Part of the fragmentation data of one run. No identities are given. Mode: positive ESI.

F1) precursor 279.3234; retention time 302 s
149.1034: 100.0
173.1169: 4.0
201.0149: 6.6
204.7805: 1.8
205.0994: 19.8
219.1010: 52.5
223.2096: 1.2
243.0542: 7.6
255.0551: 1.2

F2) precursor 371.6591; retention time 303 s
129.1472: 100.0
131.0543: 3.8
147.1222: 67.4
147.8553: 2.3
223.2108: 6.1
241.2595: 19.2
259.2468: 41.0
279.3042: 1.8
281.1483: 1.7
282.2422: 3.1
285.1168: 1.1
353.9609: 5.0
355.0800: 2.8
356.1796: 2.2

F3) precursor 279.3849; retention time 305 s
149.1281: 100.0
201.1229: 21.4
204.1478: 1.8
205.1635: 34.7
219.1072: 69.1
220.1392: 1.9
223.2006: 10.4
237.9551: 1.7
261.1790: 1.4

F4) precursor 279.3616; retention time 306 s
149.0926: 100.0
167.1008: 3.0
201.0699: 8.7
205.1447: 52.8
215.0787: 4.4
219.1072: 63.1
223.1102: 4.9
261.2252: 3.7

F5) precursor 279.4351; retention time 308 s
149.1092: 100.0
197.2107: 6.0
201.0982: 7.0
201.2191: 1.2
203.9923: 2.8
205.1874: 55.2
219.1000: 70.8
243.1483: 2.7
261.2064: 2.3

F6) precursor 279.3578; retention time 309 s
149.1017: 100.0
167.0658: 3.9
171.8664: 2.1
181.1646: 2.8
201.1917: 8.9
204.8873: 22.9
205.1514: 32.8
219.1208: 58.6
223.0865: 3.0
260.7418: 1.3
263.0859: 1.2

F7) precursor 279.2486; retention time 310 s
149.1155: 100.0
201.1407: 4.6
205.0820: 62.4
219.1305: 75.6
225.0236: 2.2
233.1170: 3.9
251.1483: 1.1
261.2574: 4.1

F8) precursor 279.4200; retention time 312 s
149.1221: 94.3
165.2102: 2.2
191.0541: 1.7
201.0646: 6.6
205.1474: 50.1
215.2110: 1.2
219.1588: 100.0
219.9617: 2.9
223.1269: 4.2
238.0319: 5.0
243.1795: 1.7
256.1790: 1.1
261.2637: 4.4
264.2734: 1.9

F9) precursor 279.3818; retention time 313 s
112.8389: 1.9
131.1171: 1.7
145.1796: 2.0
149.1252: 100.0
167.0618: 2.6
169.2106: 1.4
177.1168: 1.7
201.1101: 29.2
205.1399: 60.1
219.1780: 89.5
223.0858: 2.6
236.9296: 1.3
251.1220: 3.6
261.1424: 5.2

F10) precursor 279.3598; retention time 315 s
149.1195: 100.0
191.1113: 8.4
201.1230: 9.0
204.7812: 16.8
205.1748: 39.4
219.1164: 81.7
223.1731: 9.1
243.1795: 3.3
251.1271: 1.2
255.9606: 4.5
260.9919: 1.3

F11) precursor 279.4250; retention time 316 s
149.1499: 100.0
161.2105: 2.3
173.1696: 3.0
201.1345: 12.7
204.8036: 10.5
205.1201: 50.3
219.1047: 80.7

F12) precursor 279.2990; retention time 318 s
149.1345: 100.0
187.1419: 2.7
201.0830: 6.6
201.2531: 2.3
205.0992: 33.8
219.1088: 72.2
237.9610: 2.2
243.0231: 1.6
243.3022: 4.2
259.2100: 1.3

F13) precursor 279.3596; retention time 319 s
149.1263: 100.0
167.1484: 1.3
201.1107: 13.3
205.1568: 48.9
219.1078: 80.8
260.9679: 2.0
261.2283: 2.2

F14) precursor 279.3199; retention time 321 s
149.1119: 100.0
167.0234: 5.1
191.0961: 2.9
201.1899: 12.0
205.1134: 61.6
219.1416: 80.4
223.1610: 1.7
233.2331: 4.5
246.2114: 1.6
261.2108: 3.9
262.0544: 1.2

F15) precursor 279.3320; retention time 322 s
149.1311: 100.0
193.1482: 1.0
201.0276: 10.0
205.1263: 23.7
219.1347: 71.5
223.1216: 6.0
261.1017: 1.9

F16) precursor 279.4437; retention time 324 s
149.1336: 100.0
150.1793: 2.6
181.2177: 5.0
191.1391: 3.5
201.1475: 12.5
205.1595: 26.6
215.0682: 1.9
219.1162: 67.4

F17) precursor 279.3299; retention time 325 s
149.1177: 100.0
191.1003: 2.3
201.1088: 9.3
205.0974: 65.3
215.1483: 2.0
219.1300: 51.1
221.1485: 1.0
233.2421: 2.6
247.1796: 3.3
261.2864: 2.1

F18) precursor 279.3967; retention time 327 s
135.1482: 2.1
149.1349: 100.0
154.1796: 1.8
167.1880: 2.7
191.1172: 3.5
201.1393: 21.2
205.1471: 49.9
219.1030: 96.2
223.1364: 4.5
273.9921: 2.0

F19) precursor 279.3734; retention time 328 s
149.1349: 100.0
165.1521: 1.7
191.0621: 1.4
201.0830: 5.1
205.1706: 40.1
219.1276: 46.1
223.1721: 4.8
237.2734: 1.0

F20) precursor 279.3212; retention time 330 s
149.1406: 100.0
167.1172: 3.3
179.1480: 3.8
191.1796: 3.1
201.1784: 2.2
204.2121: 3.3
205.1545: 36.4
219.1190: 80.4
223.2417: 2.2
243.2420: 1.0

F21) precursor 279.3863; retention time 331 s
141.0863: 2.0
149.0984: 100.0
167.0364: 3.7
190.9999: 3.2
201.0597: 5.8
201.2353: 1.5
204.1186: 2.7
204.7969: 5.5
205.1478: 58.7
219.1096: 68.8
243.1345: 2.0
251.2733: 1.1
262.0513: 3.1
262.1974: 1.1

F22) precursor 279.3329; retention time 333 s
149.1123: 100.0
156.1480: 1.6
191.0561: 2.8
201.0790: 3.9
205.1856: 55.2
219.1168: 48.2
222.9962: 2.5
261.1808: 1.4

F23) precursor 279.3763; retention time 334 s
149.1088: 100.0
191.1171: 1.5
201.1432: 13.5
205.1582: 51.5
219.1279: 74.8
223.1495: 1.1
243.2063: 2.2

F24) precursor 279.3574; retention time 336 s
149.1113: 100.0
150.1480: 2.8
191.1220: 3.6
201.1564: 6.2
201.2500: 1.2
205.0770: 44.0
219.0957: 51.5
223.1412: 2.9
225.1782: 1.0
238.0547: 3.1

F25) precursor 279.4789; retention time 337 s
149.1287: 88.8
152.0541: 1.4
167.0924: 2.8
183.0853: 1.5
191.0542: 1.3
201.1024: 15.7
204.7624: 1.8
205.1593: 55.1
215.2197: 2.7
218.7758: 1.8
219.1238: 100.0
223.1852: 4.5
233.0857: 2.4
261.1796: 2.5

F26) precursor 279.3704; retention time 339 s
149.1421: 100.0
167.1337: 5.6
177.2106: 1.2
191.1172: 1.7
201.0753: 6.9
205.1346: 61.2
219.0877: 69.2
223.1167: 1.5

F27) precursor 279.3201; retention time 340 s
149.1389: 100.0
191.1936: 3.5
201.1393: 10.4
205.1159: 35.7
219.1236: 58.4
220.2106: 1.2
223.1284: 6.9
236.2734: 1.7
237.1795: 2.0
243.2138: 2.5
261.1573: 6.4

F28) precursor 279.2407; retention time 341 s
149.1175: 100.0
201.2191: 15.1
205.0958: 71.5
217.0236: 2.8
219.1517: 54.2
243.2770: 2.8
250.9607: 4.9
261.3037: 1.0

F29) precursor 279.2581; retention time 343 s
149.1292: 97.3
201.1358: 13.7
205.1120: 37.3
217.2421: 1.9
219.1463: 100.0
223.1790: 1.8
238.0544: 2.9
243.2108: 1.8
261.2462: 4.5

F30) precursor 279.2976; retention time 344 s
149.1351: 100.0
201.0636: 21.7
205.1115: 51.3
219.1409: 86.2
223.1166: 1.8
243.2424: 2.0

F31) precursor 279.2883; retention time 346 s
149.1083: 100.0
167.0546: 3.3
173.0859: 2.5
191.0708: 4.7
201.1510: 17.9
205.1426: 32.2
208.1473: 1.2
219.1057: 64.6
223.2006: 4.4
225.0546: 1.7
243.1792: 1.9
261.2222: 2.5

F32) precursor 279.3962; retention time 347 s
141.0209: 1.9
149.0972: 100.0
165.0855: 3.1
173.0549: 1.7
189.0866: 3.5
199.0544: 3.9
201.0735: 11.9
204.0875: 1.6
204.7758: 3.1
205.1335: 30.5
219.1298: 88.6
225.1478: 1.6
243.2179: 3.9
261.1480: 1.5

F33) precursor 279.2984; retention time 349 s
149.1009: 95.4
167.1483: 1.7
191.0858: 2.2
201.0959: 23.9
205.1342: 46.4
219.1163: 100.0
223.1511: 2.0

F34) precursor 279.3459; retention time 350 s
149.1266: 100.0
191.1199: 3.1
201.1262: 7.8
204.2365: 2.3
205.1041: 47.7
219.1012: 60.4
250.3044: 2.5
261.2203: 3.2

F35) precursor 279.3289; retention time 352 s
149.1122: 100.0
159.0543: 4.2
191.1423: 3.0
201.1178: 11.5
205.1560: 54.1
219.1032: 71.3
223.1461: 3.1
242.9923: 1.1
255.8981: 4.5

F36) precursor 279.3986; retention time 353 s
149.0994: 100.0
165.1481: 1.0
173.1482: 1.7
187.1793: 1.9
191.1513: 3.7
201.0867: 11.9
205.1045: 29.4
219.1026: 58.3
237.2421: 1.8
261.1171: 1.1

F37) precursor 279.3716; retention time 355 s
149.1339: 100.0
191.1964: 1.6
201.0048: 7.4
204.2107: 2.3
205.1356: 39.9
210.0544: 1.8
219.1400: 53.8
243.1940: 5.8
261.2110: 3.0
263.1485: 1.9

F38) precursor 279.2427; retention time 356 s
149.1128: 100.0
167.1532: 4.0
169.1481: 3.2
189.2421: 2.3
201.1657: 8.4
205.1329: 38.7
219.1239: 57.6
236.7420: 2.6

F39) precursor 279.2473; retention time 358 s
149.0996: 100.0
190.9606: 1.9
201.1139: 5.8
203.8981: 1.6
205.1046: 43.4
214.1485: 3.4
219.1260: 68.0
220.7456: 4.1

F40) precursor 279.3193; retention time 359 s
93.0779: 4.3
149.1380: 100.0
149.8360: 3.8
167.2104: 5.7
191.1792: 3.3
201.0081: 9.5
201.1644: 2.1
204.1480: 1.8
205.1115: 65.8
209.1482: 2.0
219.1646: 84.7
223.2376: 6.3
243.0855: 3.0
249.2109: 4.6

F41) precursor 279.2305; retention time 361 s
149.1180: 100.0
171.8982: 1.6
191.1730: 6.5
192.1169: 1.2
201.1254: 19.1
205.1505: 33.1
215.1530: 5.7
219.1317: 70.2
223.1479: 2.5
233.2109: 5.9
246.9924: 1.8
261.2107: 4.3

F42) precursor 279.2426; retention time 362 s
149.1294: 100.0
167.0688: 1.2
191.1392: 6.2
201.1273: 6.6
205.0944: 45.4
219.1468: 46.9
223.1171: 1.1
237.2420: 1.8
255.9603: 1.7
261.3147: 5.2

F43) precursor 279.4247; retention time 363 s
149.1252: 100.0
150.1483: 5.3
167.1353: 5.1
201.0503: 3.2
205.0868: 54.0
219.1189: 62.4
220.0853: 1.4
233.1589: 1.9
243.1990: 5.1
261.2108: 2.5
263.3045: 3.0

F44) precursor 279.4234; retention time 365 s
149.0949: 100.0
161.2101: 2.5
167.0845: 1.3
172.9920: 1.9
201.1324: 15.8
204.1480: 2.9
205.1387: 62.1
219.1158: 76.1
223.0227: 2.1
242.2107: 1.1
261.0415: 4.7
261.1998: 1.2

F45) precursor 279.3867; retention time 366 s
149.1419: 100.0
167.1477: 1.5
201.1404: 14.9
205.0669: 50.2
215.1819: 2.1
219.1291: 75.7
219.9293: 1.7
223.1777: 3.6
243.2209: 1.8
256.0233: 1.2
261.2418: 2.0

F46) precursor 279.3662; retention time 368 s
149.1268: 100.0
191.1171: 1.9
201.1171: 24.3
205.1396: 40.5
215.1479: 3.6
219.1428: 97.2
261.3045: 1.4

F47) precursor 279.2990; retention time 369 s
149.1133: 100.0
167.2153: 1.5
197.2109: 1.0
199.2117: 1.7
201.1592: 11.0
204.0253: 3.0
205.1308: 59.4
219.1356: 61.7
220.2374: 6.0
223.0854: 5.3
233.1795: 4.2
237.2732: 1.8
260.2418: 1.1

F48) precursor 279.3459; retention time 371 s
149.1166: 100.0
191.1059: 2.4
200.9974: 4.4
201.1772: 3.7
205.1449: 47.9
219.1301: 67.8
223.0822: 1.3
243.0717: 2.7
256.7731: 3.3

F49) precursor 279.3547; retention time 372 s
149.1361: 100.0
150.0253: 2.1
201.1012: 17.1
201.2273: 1.7
203.8359: 3.0
205.1250: 39.7
215.1929: 3.9
219.1153: 83.3
223.2108: 6.2
242.9931: 4.1
261.0860: 4.4

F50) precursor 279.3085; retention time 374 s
149.1228: 100.0
165.1169: 3.9
167.1797: 1.5
177.1791: 1.9
191.1722: 3.4
201.1000: 9.7
205.1379: 43.7
215.0233: 3.4
219.1373: 67.9
223.1192: 2.6
233.1484: 2.4
236.9293: 4.0
238.9922: 1.4
250.9000: 1.1

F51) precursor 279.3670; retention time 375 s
149.1202: 100.0
165.0541: 2.0
187.1165: 1.1
191.1492: 1.8
201.1550: 5.6
204.1441: 2.0
205.0917: 35.3
219.1251: 64.6
256.0858: 3.3

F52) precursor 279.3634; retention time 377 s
149.1263: 100.0
159.0857: 1.0
167.1482: 2.4
173.1091: 4.6
191.1032: 6.3
201.1393: 11.3
205.1342: 39.4
219.1033: 65.7
223.1217: 2.8
231.1171: 2.8
243.1329: 2.6
261.2480: 8.3
265.0858: 3.4

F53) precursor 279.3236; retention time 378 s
118.1472: 1.2
149.1625: 100.0
167.1434: 4.8
173.1798: 2.0
195.1796: 3.8
201.1156: 20.0
205.1441: 59.6
219.1266: 65.8
223.1481: 7.7
234.9907: 1.4
236.1480: 4.4
261.2658: 6.7

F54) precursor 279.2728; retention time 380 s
106.9918: 4.5
129.1165: 1.3
149.1220: 100.0
163.0856: 2.6
173.1799: 1.3
191.2229: 2.0
201.1066: 20.7
203.1795: 5.1
205.1189: 41.4
219.1087: 79.8
223.1056: 3.6
237.0546: 2.6
242.1795: 4.2
261.1169: 3.7

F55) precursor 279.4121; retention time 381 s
149.1009: 100.0
150.1481: 4.1
152.0172: 2.3
178.1794: 1.2
197.1169: 1.5
201.0536: 1.0
205.1157: 64.4
219.1045: 53.1
243.2420: 4.0
255.9294: 3.9
258.7225: 2.1
261.1796: 2.4

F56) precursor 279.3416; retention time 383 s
149.1245: 100.0
150.1795: 2.3
167.0540: 2.8
169.2106: 3.9
191.1368: 4.4
200.9089: 2.5
201.1400: 5.6
205.1031: 42.9
209.1799: 1.3
215.0847: 1.2
219.1046: 80.9
223.2262: 2.1
233.1483: 1.8

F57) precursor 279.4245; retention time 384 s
149.0869: 84.8
167.1471: 1.4
173.1170: 3.1
191.1441: 6.0
201.0974: 24.4
205.1367: 66.6
209.1795: 2.8
219.1486: 100.0
223.1534: 5.7
257.0236: 1.5

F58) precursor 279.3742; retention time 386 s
149.1500: 100.0
185.1794: 1.4
191.1162: 2.0
197.0860: 1.7
201.0384: 11.9
201.1654: 2.7
205.1212: 44.8
219.1268: 70.0
223.0711: 4.3
243.2123: 2.0

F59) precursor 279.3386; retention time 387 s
149.1186: 100.0
201.1013: 5.2
205.0908: 33.6
209.2420: 2.2
219.1074: 47.6
222.9620: 1.6
243.1462: 5.0
256.0233: 1.7

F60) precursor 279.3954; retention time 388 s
149.1360: 100.0
150.0750: 2.3
167.0856: 2.2
191.1358: 3.2
201.1510: 7.4
203.1791: 1.7
205.1654: 47.4
215.1470: 2.0
219.1192: 73.6
223.1179: 3.2
251.0860: 1.7
257.0543: 1.5
261.1895: 6.0

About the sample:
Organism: Chlosyne lacinia
Sample: method: positive mode, ion trap; extract: methanol:water 7:3
Project: C.lacinia e T. diversifolia
MassIVE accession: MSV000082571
